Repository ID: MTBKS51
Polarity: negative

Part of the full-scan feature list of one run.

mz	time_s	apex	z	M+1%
540.047	92	3.0e2	1	24
1180.171	93	8.2e1	1	43
1099.136	94	9.8e1	1	56
534.951	95	1.3e2	-	-
586.915	96	8.6e1	-	-
439.039	97	3.2e2	-	-
436.000	97	4.3e3	-	-
440.038	97	1.8e2	-	-
1364.047	97	1.3e2	1	75
1363.044	97	9.5e1	-	-
421.017	97	9.2e1	-	-
1023.967	97	7.6e1	1	68
438.026	98	2.1e3	-	-
437.039	98	2.0e3	-	-
911.034	98	9.0e2	1	32
873.079	98	3.4e2	1	36
436.531	98	1.5e2	-	-
895.062	98	1.3e2	-	-
515.994	98	1.3e2	-	-
1023.954	98	7.2e1	-	-
372.036	98	8.9e2	1	16
925.991	98	2.9e2	1	39
436.660	98	2.0e2	-	-
897.039	98	1.3e2	-	-
604.960	100	1.2e2	-	-
589.997	100	8.0e1	-	-
488.948	100	6.4e1	-	-
589.986	101	6.5e1	-	-
128.033	104	1.1e2	-	-
598.082	109	8.1e1	-	-
935.285	112	8.4e1	1	37
763.206	113	1.8e2	1	32
611.135	114	1.3e3	1	24
665.053	114	1.2e2	1	44
664.052	114	1.1e2	-	-
513.139	115	1.6e2	-	-
1241.376	117	1.1e2	1	61
763.207	119	1.6e2	-	-
645.181	119	1.4e2	1	26
515.154	119	1.2e2	-	-
386.055	120	2.3e2	1	19
548.973	120	1.1e2	-	-
452.044	121	9.9e2	1	17
451.052	121	9.6e2	-	-
548.963	121	1.1e2	-	-
647.195	121	9.9e1	1	24
568.076	124	2.0e2	1	21
685.172	124	1.8e2	1	33
161.044	124	6.8e1	-	-
645.182	126	1.3e2	-	-
1079.311	126	8.6e1	2	75
1232.354	126	6.3e1	2	118
1385.410	127	6.9e1	2	85
340.123	131	9.7e1	-	-
303.069	132	6.7e1	-	-
500.134	134	7.9e2	1	25
372.037	137	7.8e1	-	-
536.106	139	3.7e2	1	26
418.078	143	3.7e2	1	18
464.064	144	1.2e3	1	20
224.053	145	3.3e2	1	16
208.058	146	9.2e1	-	-
341.090	147	7.9e1	-	-
303.068	148	1.8e2	-	-
309.115	151	3.4e2	-	-
164.068	154	1.2e2	-	-
338.083	155	4.8e2	1	21
479.035	155	4.3e2	-	-
463.042	155	4.0e2	1	21
176.033	155	1.5e2	-	-
406.024	155	7.5e2	1	17
477.024	155	3.0e2	1	27
422.019	155	1.0e2	-	-
493.017	155	6.1e1	-	-
382.101	159	9.8e1	-	-
315.069	160	1.1e2	-	-
374.055	161	1.8e2	1	18
322.091	161	8.9e1	-	-
479.083	172	8.0e2	-	-
480.079	172	7.5e2	1	18
577.000	172	1.3e2	-	-
197.044	172	8.6e1	-	-
315.071	173	6.6e1	-	-
593.167	175	7.5e1	-	-
385.111	175	9.7e1	1	17
432.096	177	7.7e1	-	-
727.187	179	3.4e2	1	29
137.006	182	6.0e1	-	-
518.959	187	2.6e2	-	-
867.054	187	7.1e1	-	-
892.026	187	6.1e1	-	-
421.044	187	3.1e3	-	-
422.035	187	2.9e3	-	-
420.659	187	1.4e3	-	-
420.523	187	9.7e2	-	-
894.001	187	6.9e2	1	35
841.091	187	6.5e2	1	35
499.999	187	5.4e2	1	19
1315.062	187	3.5e2	1	129
423.047	187	2.9e2	-	-
863.074	187	2.3e2	1	35
424.037	187	1.7e2	-	-
259.011	187	1.4e2	-	-
420.352	187	1.3e2	-	-
814.050	187	1.1e2	-	-
178.035	187	1.0e2	-	-
248.846	187	7.4e1	-	-
879.052	188	1.5e2	1	41
419.499	188	1.0e2	-	-
761.139	188	9.8e1	-	-
508.095	188	1.2e2	-	-
436.037	189	6.1e2	1	18
797.094	189	1.4e2	-	-
700.185	190	7.2e1	-	-
324.135	190	1.9e2	-	-
153.016	193	7.3e1	-	-
624.045	193	6.9e1	-	-
152.010	193	6.0e1	-	-
285.055	193	7.3e2	1	20
203.080	194	6.9e1	-	-
137.013	194	1.0e2	-	-
436.033	196	9.2e1	-	-
514.150	196	7.9e1	-	-
137.008	198	6.0e1	-	-
343.066	199	1.3e2	-	-
591.018	202	1.7e2	-	-
428.102	203	3.0e2	1	20
572.060	203	1.5e2	-	-
994.070	203	9.9e1	-	-
964.119	203	9.4e1	-	-
962.134	203	9.1e1	-	-
985.204	203	8.4e1	-	-
448.043	204	2.9e3	-	-
447.683	204	5.8e2	-	-
815.151	204	4.5e2	1	40
895.107	204	3.8e2	-	-
940.158	204	3.7e2	-	-
463.048	204	1.5e2	-	-
1442.138	204	1.0e2	1	91
897.108	204	1.0e2	-	-
943.159	204	6.2e1	-	-
388.069	204	4.9e2	1	18
948.022	204	3.4e2	1	44
447.548	204	3.2e2	-	-
479.042	204	2.8e2	1	22
917.087	204	1.6e2	1	39
1397.083	204	9.8e1	-	-
933.068	204	8.9e1	-	-
1399.089	204	7.5e1	-	-
1024.164	204	7.1e1	-	-
951.028	204	6.1e1	-	-
800.042	205	1.3e2	1	39
451.049	206	2.5e2	1	19
652.062	206	1.1e2	-	-
653.073	206	7.9e1	-	-
223.056	206	7.3e2	-	-
137.019	206	5.5e2	1	11
385.111	206	2.7e2	-	-
285.057	206	1.3e2	-	-
397.990	206	7.5e1	-	-
224.063	207	1.0e2	-	-
530.033	207	6.6e1	-	-
137.009	211	6.0e1	-	-
388.072	212	1.6e2	-	-
446.116	213	1.1e2	-	-
247.059	213	7.9e1	-	-
755.197	214	2.8e2	-	-
247.059	222	9.8e1	-	-
508.092	222	8.8e1	-	-
387.158	223	1.0e2	-	-
385.107	224	1.1e2	1	18
501.122	224	8.2e1	-	-
739.197	225	5.6e3	1	33
838.126	225	2.2e2	1	80
223.060	225	1.6e2	-	-
837.170	225	1.4e2	-	-
1133.305	225	1.3e2	-	-
385.114	225	1.1e2	1	17
792.115	225	1.1e2	-	-
775.187	225	9.0e1	-	-
1086.294	225	6.5e1	-	-
436.054	228	6.9e2	1	20
435.062	228	6.7e2	-	-
532.974	228	9.9e1	-	-
422.048	228	1.7e3	-	-
450.051	228	7.0e2	1	19
423.059	228	3.5e2	-	-
424.056	229	2.3e2	-	-
811.286	230	7.0e1	-	-
385.086	230	4.8e3	-	-
386.108	230	1.9e3	-	-
205.040	230	1.5e3	-	-
223.053	230	1.5e3	-	-
771.224	230	8.5e2	1	39
824.140	230	7.9e2	1	52
1210.265	230	6.3e2	1	92
387.119	230	3.9e2	1	18
206.054	230	3.2e2	-	-
265.069	230	2.9e2	-	-
325.090	230	2.4e2	1	16
1597.384	230	1.4e2	-	-
248.064	230	1.2e2	-	-
295.081	230	1.2e2	-	-
483.079	230	1.2e2	-	-
807.207	230	9.4e1	-	-
473.089	230	8.9e1	-	-
367.102	230	7.4e1	-	-
879.145	230	6.1e1	-	-
190.022	231	4.4e2	-	-
871.154	231	3.8e2	1	43
769.214	231	2.8e2	1	43
164.045	231	2.4e2	-	-
224.063	231	2.1e2	-	-
421.088	231	1.8e2	-	-
607.163	231	1.4e2	-	-
795.189	231	1.3e2	1	39
427.104	231	1.3e2	1	24
221.081	231	1.2e2	-	-
501.081	231	9.9e1	-	-
551.170	231	8.5e1	-	-
191.029	231	7.8e1	-	-
116.927	231	6.4e1	-	-
530.032	232	3.4e2	-	-
531.036	232	2.2e2	-	-
581.183	232	7.8e1	-	-
468.144	233	1.3e2	-	-
232.071	234	1.9e2	-	-
755.200	234	1.1e2	-	-
233.068	234	1.1e2	-	-
434.060	234	6.1e1	-	-
480.067	235	3.0e2	-	-
575.976	235	2.4e2	1	36
953.113	235	1.0e2	-	-
877.162	235	9.3e1	-	-
979.104	235	9.3e1	-	-
993.080	235	6.8e1	-	-
478.046	235	2.7e3	-	-
479.054	235	2.1e3	-	-
873.155	235	9.9e2	1	40
509.050	235	4.1e2	-	-
955.130	235	2.8e2	1	45
1008.043	235	2.4e2	-	-
711.106	235	2.2e2	-	-
861.165	235	2.0e2	1	39
475.047	235	1.1e2	-	-
476.047	235	9.8e1	-	-
511.056	235	9.4e1	-	-
493.054	236	3.9e2	-	-
525.042	236	8.0e1	-	-
652.116	236	7.1e1	-	-
879.173	236	6.4e1	-	-
661.122	236	6.4e1	1	37
481.056	236	3.4e2	-	-
1029.242	237	7.0e1	-	-
483.057	237	6.5e1	-	-
506.113	237	9.7e1	-	-
551.175	238	1.2e2	-	-
825.150	238	1.7e2	-	-
577.151	238	8.2e1	-	-
473.998	238	7.5e1	-	-
205.046	239	6.6e2	-	-
386.114	239	5.9e2	-	-
223.057	239	5.3e2	1	12
609.141	239	4.2e2	1	24
247.059	239	2.3e2	-	-
484.027	239	2.1e2	1	40
190.024	239	1.4e2	-	-
387.123	239	1.3e2	-	-
164.046	239	8.7e1	-	-
206.053	239	8.2e1	-	-
265.070	239	7.6e1	-	-
439.033	239	6.5e1	-	-
357.133	239	8.8e1	-	-
769.210	239	6.0e1	-	-
519.180	240	2.4e2	1	20
681.230	240	2.3e2	1	38
706.188	240	6.2e1	-	-
431.187	242	4.0e2	-	-
385.186	242	3.0e2	-	-
485.100	242	8.1e1	-	-
307.079	242	7.5e2	-	-
193.048	242	1.2e2	-	-
352.101	242	1.2e2	-	-
551.172	242	1.2e2	-	-
369.085	243	2.7e2	-	-
370.082	243	6.2e1	-	-
755.201	247	2.0e2	1	44
533.160	248	9.1e1	-	-
648.155	249	1.5e2	2	62
825.240	249	8.6e1	1	50
1341.327	250	1.8e2	1	62
137.017	250	1.4e2	-	-
369.082	250	1.1e2	-	-
460.127	250	8.0e1	-	-
352.100	251	3.4e2	1	21
130.086	251	1.1e2	-	-
172.096	251	6.8e1	-	-
387.166	251	6.5e1	-	-
659.113	252	2.1e2	1	34
513.203	252	2.0e2	1	26
594.149	256	9.0e2	1	26
646.057	256	8.2e1	-	-
647.062	256	6.2e1	-	-
402.083	256	1.0e3	1	19
322.090	256	4.9e2	1	18
262.071	256	9.9e1	-	-
693.067	256	9.5e1	-	-
420.031	257	7.5e1	-	-
235.116	257	6.6e1	-	-
623.157	260	9.5e1	-	-
943.344	262	6.5e1	-	-
753.220	262	2.0e2	1	29
739.203	262	1.1e2	1	36
385.179	263	1.1e2	-	-
475.164	264	7.9e1	1	28
402.085	264	4.1e2	-	-
403.093	264	8.1e1	-	-
404.086	264	6.1e1	-	-
419.128	267	8.1e1	-	-
813.313	268	1.2e2	1	46
797.316	269	1.4e2	-	-
477.041	271	4.0e3	-	-
446.038	271	1.4e3	-	-
478.057	271	1.2e3	-	-
447.046	271	9.7e2	-	-
479.057	271	8.7e2	-	-
480.060	271	5.2e2	1	31
1008.043	271	1.1e2	-	-
448.063	271	8.6e2	-	-
449.059	271	2.3e2	-	-
509.049	271	1.8e2	-	-
575.975	271	1.6e2	1	33
450.065	271	1.4e2	-	-
1025.267	271	6.3e1	-	-
464.071	272	2.2e2	1	19
739.205	273	1.1e2	1	42
485.111	273	6.7e1	-	-
431.188	274	5.1e2	-	-
530.106	274	2.2e2	-	-
753.219	274	1.0e2	-	-
510.045	274	1.1e2	1	37
677.076	277	2.5e2	1	39
577.137	277	5.6e3	-	-
578.153	277	2.0e3	1	27
676.071	277	3.2e2	-	-
1155.315	277	1.8e2	1	52
431.096	278	6.1e1	-	-
565.189	280	8.3e1	1	41
521.194	282	1.1e2	-	-
781.284	283	7.1e1	-	-
595.200	287	6.6e1	-	-
533.162	288	6.5e1	1	27
341.117	288	1.9e2	1	22
389.123	289	1.5e2	-	-
649.172	290	6.3e1	-	-
389.126	293	8.4e1	-	-
768.024	293	8.0e1	-	-
421.991	293	5.9e1	-	-
701.124	294	2.4e2	-	-
436.964	294	1.5e2	-	-
728.065	294	1.1e2	1	62
743.064	294	8.5e1	1	54
392.971	294	7.9e1	-	-
223.039	294	2.2e3	-	-
732.054	294	2.0e3	1	65
339.069	294	9.0e2	1	18
164.041	294	8.1e2	-	-
224.062	294	7.0e2	-	-
703.103	294	5.1e2	1	32
438.985	294	4.2e2	1	28
208.034	294	4.0e2	1	17
179.067	294	3.6e2	1	11
731.050	294	3.2e2	-	-
735.068	294	2.9e2	1	39
223.415	294	1.8e2	-	-
517.130	294	1.7e2	1	31
165.050	294	1.4e2	-	-
561.119	294	1.2e2	-	-
445.112	294	1.1e2	1	29
1073.138	294	1.1e2	1	50
440.964	294	1.0e2	-	-
147.044	294	8.0e1	-	-
163.037	294	8.0e1	-	-
665.127	294	6.9e1	-	-
711.135	294	6.4e1	1	37
309.103	294	6.1e1	-	-
677.126	295	2.0e3	1	37
133.012	295	5.9e2	-	-
427.097	295	4.5e2	-	-
730.046	295	3.7e2	-	-
222.052	295	2.0e2	-	-
149.021	295	1.6e2	-	-
401.122	295	1.5e2	-	-
225.060	295	1.4e2	-	-
702.113	295	1.2e2	-	-
649.176	295	1.0e2	-	-
1071.132	295	7.8e1	1	69
807.294	295	6.2e1	-	-
483.992	296	2.2e2	1	20
455.996	296	9.7e1	-	-
